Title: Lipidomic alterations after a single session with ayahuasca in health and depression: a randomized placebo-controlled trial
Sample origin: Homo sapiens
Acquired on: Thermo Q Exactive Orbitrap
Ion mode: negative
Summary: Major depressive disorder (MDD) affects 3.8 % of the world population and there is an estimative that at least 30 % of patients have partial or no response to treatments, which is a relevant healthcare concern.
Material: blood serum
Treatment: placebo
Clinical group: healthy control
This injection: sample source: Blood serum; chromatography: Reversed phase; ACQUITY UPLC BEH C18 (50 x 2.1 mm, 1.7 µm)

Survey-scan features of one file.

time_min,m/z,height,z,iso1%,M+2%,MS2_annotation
0.14,252.9147,8.7e5,-,-,-,
0.15,348.9024,1.5e6,-,-,-,
0.15,133.0142,8.8e5,-,-,-,
0.15,426.8794,7.4e5,1,21,19,
0.15,340.9304,4.7e5,-,-,-,
0.16,147.0299,7.3e5,-,-,-,C5H7O5-
0.19,196.9030,5.3e5,-,-,-,
0.23,194.9057,1.3e7,-,-,-,
0.23,124.9913,7.0e6,-,-,-,C2H6O4S [M-H]-
0.23,134.8946,4.1e6,-,-,-,
0.23,116.9285,3.3e6,-,-,-,
0.23,272.8833,3.3e6,-,-,-,
0.23,195.9057,2.0e6,-,-,-,
0.23,136.8916,1.2e6,-,-,-,
0.23,192.9112,7.1e5,-,-,-,
0.23,273.8831,6.9e5,-,-,-,
0.24,350.8603,7.1e5,1,30,-,
0.30,141.0169,5.0e6,-,-,-,
0.30,444.8632,1.1e6,1,23,-,
0.32,424.8561,7.3e5,-,-,-,
0.33,346.8785,2.3e6,-,-,-,
0.33,443.8660,5.9e5,-,-,-,
0.36,412.8739,1.2e6,1,21,48,
0.36,520.8436,6.2e5,1,32,58,
0.36,330.9557,5.5e5,-,-,-,
0.36,347.8781,5.3e5,-,-,-,
0.41,348.8754,1.0e6,-,-,-,
0.42,235.9534,3.8e6,-,-,-,
0.42,508.8125,9.8e5,-,-,-,
0.44,314.9293,1.5e6,-,-,-,
0.45,295.9202,6.3e5,-,-,-,
0.46,313.9309,8.2e6,-,-,-,
0.46,315.9273,9.2e5,-,-,-,
0.47,391.9082,3.3e6,1,24,-,
0.50,373.8975,7.1e5,-,-,-,
0.51,434.8610,5.1e5,-,-,-,
0.52,469.8853,9.4e5,1,25,20,
0.55,355.9777,8.3e5,-,-,-,
0.59,380.0325,7.5e5,1,22,17,
0.62,468.2815,1.7e6,1,28,-,
0.67,374.8946,7.1e5,-,-,-,
0.69,146.9659,1.6e7,-,-,-,
0.69,167.9317,3.3e6,-,-,-,
0.69,169.9288,1.0e6,-,-,-,
0.70,119.9470,1.5e6,-,-,-,
0.74,212.0022,2.4e6,1,9,-,
0.74,353.0135,2.0e6,1,22,42,
0.74,196.9962,1.3e6,-,-,-,
0.74,252.8840,5.1e5,-,-,-,
0.74,195.9997,4.8e5,-,-,-,
0.75,172.9912,9.0e6,1,6,5,
0.75,139.0070,3.4e6,-,-,-,C3H7O4S-
0.75,126.9050,9.7e5,-,-,-,
0.75,212.9282,9.7e5,-,-,-,
0.75,154.9187,9.2e5,-,-,-,
0.75,188.9863,6.2e5,-,-,-,
0.76,208.9345,4.0e7,-,-,-,
0.76,210.9315,1.7e7,-,-,-,
0.76,187.0070,1.2e7,1,7,4,
0.76,167.0208,9.3e6,1,5,-,
0.76,134.8947,8.4e6,-,-,-,
0.76,209.9341,4.0e6,1,9,37,
0.76,136.8916,2.8e6,-,-,-,
0.76,441.2627,2.1e6,1,27,44,
0.76,203.0019,1.8e6,1,8,-,C7H7O5S-
0.76,116.9725,1.7e6,-,-,-,
0.76,132.8678,1.5e6,-,-,-,
0.76,135.8947,8.4e5,-,-,-,
0.76,130.9572,6.3e5,-,-,-,
0.76,256.9193,5.4e5,-,-,-,
0.76,234.8592,5.3e5,-,-,-,
0.76,282.9708,5.2e5,-,-,-,
0.76,169.8339,5.0e5,-,-,-,
0.76,167.8366,4.9e5,-,-,-,
0.77,286.9119,1.7e7,-,-,-,
0.77,288.9089,7.2e6,-,-,-,
0.77,287.9114,2.4e6,-,-,-,
0.77,250.9815,2.1e6,-,-,-,
0.77,268.9014,1.7e6,-,-,-,
0.77,280.9739,1.2e6,-,-,-,
0.77,289.9084,8.6e5,-,-,-,
0.77,334.8965,8.5e5,-,-,-,
0.77,252.9786,7.5e5,-,-,-,
0.77,118.9695,6.4e5,-,-,-,
0.77,290.9058,6.0e5,-,-,-,
0.77,270.8984,5.9e5,-,-,-,
0.77,128.0353,5.7e5,-,-,-,
0.79,364.8889,4.8e6,1,19,46,
0.79,313.9309,3.6e6,-,-,-,
0.79,391.9081,1.8e6,-,-,-,
0.79,346.8784,1.7e6,1,18,51,
0.79,370.8685,1.6e6,1,20,-,
0.79,442.8664,1.4e6,1,26,41,
0.79,200.9451,8.8e5,-,-,-,
0.79,178.9631,5.9e5,-,-,-,
0.79,424.8564,5.0e5,-,-,-,
0.81,119.9470,2.2e6,-,-,-,
0.81,121.9440,6.4e5,-,-,-,
0.84,387.0260,6.2e5,-,-,-,
0.87,242.1761,5.0e5,-,-,-,C13H24NO3-
0.89,293.1758,4.3e6,1,17,-,
0.95,215.0327,1.4e7,1,6,30,
0.95,242.0517,3.5e6,1,6,2,
0.95,179.0561,3.3e6,1,7,-,
0.95,113.0244,4.7e5,-,-,-,
0.96,161.0454,5.6e5,-,-,-,
0.96,239.0772,4.8e5,-,-,-,
0.98,281.2486,2.6e6,-,-,-,
1.03,435.2022,1.4e7,1,23,4,C23H31O8-
1.03,411.1577,3.2e6,1,22,28,
1.03,438.1767,2.1e6,1,26,6,
1.03,421.1866,5.2e5,1,21,-,
1.06,180.0665,8.6e5,-,-,-,
1.06,141.0531,6.2e5,-,-,-,
1.07,453.1684,5.2e5,1,19,32,
1.08,477.2128,4.1e6,1,26,6,
1.08,311.1686,1.2e6,1,18,7,
1.11,203.0825,1.0e6,1,12,-,C11H11N2O2-
1.12,274.9717,4.7e5,-,-,-,
1.13,793.3806,6.7e5,1,48,14,
1.16,130.0873,2.1e6,1,8,-,
1.16,314.9282,1.3e6,-,-,-,
1.16,164.0716,8.6e5,1,12,-,C9H10NO2-
1.19,325.1841,1.2e6,1,23,-,C18H29O3S-
1.23,179.0713,7.0e5,1,11,-,
1.27,719.3437,6.3e5,1,47,11,
1.32,355.9777,4.9e5,-,-,-,
1.38,339.1996,7.7e5,1,20,-,
1.39,156.9907,4.7e6,-,-,-,
1.39,473.2178,1.1e6,1,32,7,
1.44,533.2755,5.7e5,1,31,-,
1.54,445.1995,1.9e6,1,26,4,
1.55,448.1741,3.3e6,1,23,4,
1.55,421.1551,1.7e6,1,21,30,
1.57,233.1033,1.3e6,-,-,-,
1.57,293.1246,5.2e5,1,12,-,
1.73,468.2814,1.2e6,-,-,-,
1.80,561.3069,5.0e5,1,31,-,
1.81,391.9081,6.5e5,-,-,-,
1.87,146.9659,2.7e7,-,-,-,
1.87,127.0012,3.8e6,-,-,-,
1.90,254.9610,2.5e6,-,-,-,
1.90,396.9305,8.4e5,1,16,9,
1.90,336.9639,8.0e5,1,12,7,
1.90,143.9913,6.8e5,-,-,-,
1.90,418.9127,6.3e5,1,20,-,
1.90,209.0042,4.9e5,-,-,-,
1.91,141.0169,1.5e8,1,5,1,
1.91,305.0229,1.2e7,1,9,2,
1.91,223.0198,1.1e7,1,6,1,
1.91,387.0260,5.6e6,1,12,2,
1.91,469.0289,1.7e6,1,13,-,
1.91,358.9458,8.5e5,1,11,10,
1.91,381.0090,7.8e5,1,13,-,
1.91,291.0075,7.3e5,-,-,-,
1.91,276.9428,7.1e5,-,-,-,
1.91,551.0322,6.6e5,1,15,-,
1.91,463.0121,5.9e5,-,-,-,
1.91,373.0102,5.6e5,-,-,-,
1.91,440.9489,5.5e5,1,11,-,
1.92,418.9670,5.6e5,1,17,-,
2.06,277.2173,1.7e6,1,17,-,
2.15,227.2016,3.3e6,1,15,-,C14H27O2-
2.18,154.9473,7.5e6,-,-,-,
2.20,327.2329,6.1e5,1,21,-,
2.39,274.9717,4.9e5,-,-,-,
2.43,253.2172,6.0e6,1,17,1,
2.60,303.2329,1.6e6,1,22,3,
2.76,205.1597,5.9e5,1,16,-,
2.78,234.9214,7.1e5,-,-,-,
2.84,292.8915,2.2e6,-,-,-,
2.84,292.9459,7.0e5,-,-,-,
2.87,310.9020,2.4e6,-,-,-,
2.87,374.8944,7.6e5,-,-,-,
2.89,375.2207,9.4e5,1,22,-,
2.91,279.2329,2.3e7,1,19,2,
2.91,361.2359,9.6e5,1,26,-,
2.93,311.9015,4.9e5,-,-,-,
2.94,370.8686,9.8e5,-,-,-,
3.04,232.9245,6.8e6,-,-,-,
3.15,301.1659,4.8e6,1,13,5,
3.15,361.1871,4.5e6,1,18,5,
3.18,233.9241,1.0e6,-,-,-,
3.20,169.9287,1.6e6,-,-,-,
3.21,167.9317,4.5e6,-,-,-,
3.31,209.9690,6.6e5,-,-,-,
3.35,352.9289,6.0e5,-,-,-,
3.40,355.9777,5.5e5,-,-,-,
3.42,374.9920,3.1e6,1,12,-,
3.42,210.9317,9.1e5,-,-,-,
3.42,238.9894,6.3e5,-,-,-,
3.45,236.9921,4.1e6,-,-,-,
3.45,254.9486,2.1e6,-,-,-,
3.45,359.0146,2.1e6,1,24,14,
3.45,187.0098,1.1e6,1,13,17,
3.45,270.9260,6.2e5,-,-,-,
3.46,201.0255,2.7e7,1,12,13,
3.46,283.0286,2.4e6,1,15,13,
3.46,391.9081,1.2e6,-,-,-,
3.46,217.0389,7.2e5,-,-,-,
3.46,216.9919,4.8e5,-,-,-,
3.47,456.9952,9.3e5,1,13,-,
3.47,237.9923,6.2e5,1,18,-,
3.47,394.9812,4.8e5,-,-,-,
3.49,219.0069,9.2e5,-,-,-,
3.57,286.9120,2.4e6,-,-,-,
3.66,313.9309,3.0e6,-,-,-,
3.66,208.9346,2.3e6,-,-,-,
3.68,288.9090,1.0e6,-,-,-,
3.74,364.8890,7.4e5,-,-,-,
3.75,235.9535,1.4e6,-,-,-,
3.81,361.2594,7.6e5,1,24,-,C19H37O6-
3.87,346.8785,4.9e5,-,-,-,
3.88,255.2329,3.7e7,1,16,1,
3.88,351.2207,1.4e6,1,17,-,
3.88,337.2359,1.3e6,1,18,-,
3.88,413.2219,5.0e5,1,23,-,
4.34,377.2364,1.3e6,-,-,-,
4.34,363.2516,1.2e6,1,26,-,
4.35,281.2486,3.5e7,1,19,2,
4.85,269.2486,1.2e6,1,16,-,
5.18,375.1846,8.6e5,1,22,8,
5.23,389.2909,5.0e6,1,22,2,
5.23,695.3119,1.6e6,1,39,8,
5.34,389.3089,2.4e6,-,-,-,
5.42,519.2788,9.3e5,1,35,-,
5.44,112.9856,1.3e6,-,-,-,
5.45,389.2909,9.9e7,1,24,3,
5.45,365.2462,1.0e7,1,19,32,
5.45,375.2752,2.0e6,1,19,-,
5.46,441.2629,7.9e6,1,27,38,
5.46,353.0137,5.8e5,1,24,51,
5.46,380.0325,4.9e5,1,23,-,
5.46,540.3212,4.8e5,1,35,-,
5.62,578.3462,2.1e6,1,31,6,
5.78,283.2642,2.5e7,1,19,2,
5.78,379.2521,1.0e6,1,19,-,
5.78,365.2670,8.6e5,1,24,-,
6.09,391.9081,6.3e5,-,-,-,
6.39,554.3462,9.3e5,1,30,8,
7.05,554.3461,8.2e6,1,29,7,
7.05,636.3493,7.4e5,1,28,-,
7.11,417.3221,2.9e6,1,25,5,C23H45O6-
7.23,169.9288,1.4e6,-,-,-,
7.28,580.3620,1.0e6,1,31,12,C28H55NO9P-
7.49,417.3222,5.8e7,1,26,4,
7.49,393.2778,5.7e6,1,21,31,
7.50,403.3064,1.5e6,1,26,-,
8.07,547.2612,8.3e5,-,-,-,
8.13,546.2590,2.5e6,-,-,-,
8.15,842.5920,6.8e5,-,-,-,
8.20,521.2371,7.2e5,-,-,-,
8.21,762.5851,7.0e5,1,33,-,
8.22,491.2435,7.1e5,-,-,-,
8.22,520.2412,5.2e5,-,-,-,
8.23,844.6078,8.7e5,-,-,-,PC 36:2; C44H84NO8P [M+CH3COO]-
8.25,489.2473,1.6e6,-,-,-,
8.25,761.5814,1.3e6,-,-,-,
8.26,519.2399,1.5e6,-,-,-,
8.31,470.2797,2.2e6,-,-,-,
8.32,279.2329,7.3e5,-,-,-,
8.34,490.2510,5.6e5,-,-,-,
8.38,337.2360,4.7e5,-,-,-,
8.39,468.2817,3.9e7,1,28,-,
8.42,445.2571,4.9e5,-,-,-,
8.45,443.2471,3.5e6,1,29,11,
8.45,437.2765,5.3e5,1,35,-,
8.46,479.2244,8.0e5,1,34,41,
8.46,459.3281,6.1e5,1,46,-,
8.46,506.2432,5.5e5,1,35,-,
8.46,503.2134,5.2e5,-,-,-,
8.55,686.5685,6.4e5,-,-,-,
8.58,375.2935,5.2e5,-,-,-,
8.62,684.5973,5.2e5,-,-,-,
8.66,683.5943,1.2e6,-,-,-,C40H79N2O6-
8.67,445.3534,1.7e6,1,29,-,
8.68,466.3443,5.0e5,-,-,-,
8.69,141.0169,4.7e7,-,-,-,
8.70,543.2847,2.4e6,-,-,-,
8.70,661.5257,9.2e5,1,56,-,
8.70,547.3129,6.8e5,-,-,-,
8.70,407.2826,5.7e5,-,-,-,
8.72,519.2789,3.6e6,-,-,-,
8.73,467.3061,1.7e7,-,-,-,
8.73,389.3093,1.1e7,1,24,4,
8.73,442.2655,7.0e6,-,-,-,
8.73,465.3418,1.9e6,-,-,-,
8.74,396.3478,9.4e5,1,32,-,
8.74,471.2817,6.6e5,-,-,-,
8.76,112.9856,2.3e6,-,-,-,
8.76,593.2769,1.9e6,1,46,-,
8.76,520.2820,1.3e6,-,-,-,
8.78,465.3074,2.9e8,1,34,-,
8.78,441.2631,2.7e7,-,-,-,
8.78,451.2920,1.8e7,1,27,6,
8.78,443.2597,9.9e6,1,27,3,
8.78,405.2861,8.1e6,1,28,-,
8.78,493.3385,4.9e6,-,-,-,
8.78,468.3081,4.7e6,-,-,-,
8.78,885.5503,2.8e6,1,56,17,
8.78,689.5579,1.5e6,-,-,-,
8.78,544.2863,9.7e5,-,-,-,
8.78,539.3250,8.0e5,-,-,-,
8.78,365.2663,7.1e5,-,-,-,
8.78,603.2508,7.1e5,-,-,-,
8.78,618.3243,6.0e5,-,-,-,
8.79,495.3369,4.9e5,-,-,-,
8.81,517.2658,5.7e5,-,-,-,
8.84,861.5500,1.2e6,1,53,12,PI 36:2; C45H83O13P [M-H]-
8.90,465.3353,1.2e6,-,-,-,
8.91,483.2636,8.8e5,-,-,-,
8.91,690.5607,7.4e5,-,-,-,
8.92,543.2294,7.2e5,-,-,-,
8.98,469.3114,5.9e5,-,-,-,
9.00,494.3414,1.7e6,-,-,-,
9.00,887.5660,6.9e5,1,60,-,
9.04,507.4778,5.7e5,1,43,-,
9.05,615.3240,9.0e6,-,-,-,
9.05,555.3029,2.3e6,-,-,-,
9.05,617.3230,1.8e6,-,-,-,
9.05,601.3086,9.5e5,-,-,-,
9.05,564.3441,8.7e5,1,30,-,
9.05,853.5888,6.2e5,1,64,-,
9.06,141.0169,4.3e7,-,-,-,
9.08,465.0388,5.3e5,-,-,-,
9.11,556.3042,9.3e5,-,-,-,
9.11,585.3311,5.8e5,-,-,-,
9.11,509.3589,5.2e5,-,-,-,
9.12,591.2798,3.4e6,-,-,-,
9.15,509.3533,5.5e5,-,-,-,
9.17,592.2817,1.5e6,-,-,-,
9.24,864.5762,2.3e6,1,54,-,PC 38:6; C46H80NO8P [M+CH3COO]-
9.47,496.3127,8.5e5,-,-,-,
9.57,892.6079,5.5e5,-,-,-,
9.73,169.9288,5.2e5,-,-,-,
9.97,616.3259,4.0e6,-,-,-,
9.99,619.3002,1.3e6,-,-,-,
10.00,670.5743,1.6e6,1,38,12,
10.01,667.5997,3.3e6,1,47,12,
10.01,643.5549,9.2e5,1,51,40,
10.02,841.5797,2.1e6,1,35,-,
10.02,582.3776,2.1e6,1,31,8,LPC 18:0; C26H54NO7P [M+CH3COO]-
10.06,840.5762,4.0e6,-,-,-,
10.09,585.3297,7.1e5,1,51,-,
10.09,549.5252,5.0e5,1,44,-,
10.11,669.2959,1.4e6,1,47,21,
10.12,618.2988,3.2e6,-,-,-,
10.13,639.2645,5.0e5,1,56,58,
10.14,620.2975,7.6e5,-,-,-,
10.15,377.0581,7.5e5,-,-,-,
10.15,801.2639,5.1e5,-,-,-,
10.15,447.3334,4.9e5,-,-,-,
10.17,507.3541,1.8e7,1,33,8,C26H51O9-
10.17,510.3288,1.8e6,1,39,-,
10.17,317.0369,1.5e6,-,-,-,
10.17,485.3063,5.5e5,1,29,-,
10.20,483.3099,1.3e6,1,34,-,
10.23,353.0136,7.0e5,1,27,-,
10.27,367.3581,8.9e5,1,23,-,
10.39,997.8297,9.9e5,1,73,33,
10.39,311.9017,5.1e5,-,-,-,
10.40,314.9279,2.2e6,-,-,-,
10.40,434.8615,8.2e5,-,-,-,
10.40,526.3307,4.9e5,-,-,-,
10.42,232.9246,6.1e6,-,-,-,
10.42,965.8505,1.7e6,1,66,24,
10.42,173.9574,9.3e5,-,-,-,
10.42,232.9789,8.9e5,-,-,-,
10.42,941.8060,6.9e5,1,73,59,
10.42,547.3123,5.4e5,-,-,-,
10.42,360.9767,5.2e5,-,-,-,
10.42,520.2419,4.9e5,-,-,-,
10.43,318.9954,8.0e5,-,-,-,
10.43,968.8237,5.8e5,1,79,-,
10.43,803.2626,5.7e5,-,-,-,
10.43,288.9092,5.6e5,-,-,-,
10.44,765.2867,5.5e5,-,-,-,
10.44,697.3274,4.8e5,-,-,-,
10.45,141.0169,6.1e7,-,-,-,
10.45,172.9578,8.4e6,-,-,-,
10.45,310.9021,2.2e6,-,-,-,
10.45,374.8945,1.7e6,-,-,-,
10.45,543.2847,1.4e6,-,-,-,
10.45,414.8868,1.1e6,1,23,-,
10.45,591.5723,1.0e6,1,48,-,
10.45,412.8954,8.9e5,-,-,-,
10.45,370.8689,6.6e5,-,-,-,
10.45,174.9547,6.5e5,-,-,-,
10.45,643.3555,6.4e5,-,-,-,
10.45,187.0098,5.7e5,-,-,-,
10.45,516.9354,5.1e5,-,-,-,
10.45,603.2516,4.9e5,-,-,-,
10.45,412.9505,4.8e5,-,-,-,
10.46,478.3275,1.3e6,-,-,-,
10.46,292.9460,8.7e5,-,-,-,
10.46,521.2374,6.1e5,1,40,-,
10.47,451.2919,8.8e6,1,29,8,
10.47,468.3085,1.7e6,-,-,-,
10.47,615.2704,8.7e5,1,47,-,
10.47,330.8927,7.6e5,-,-,-,
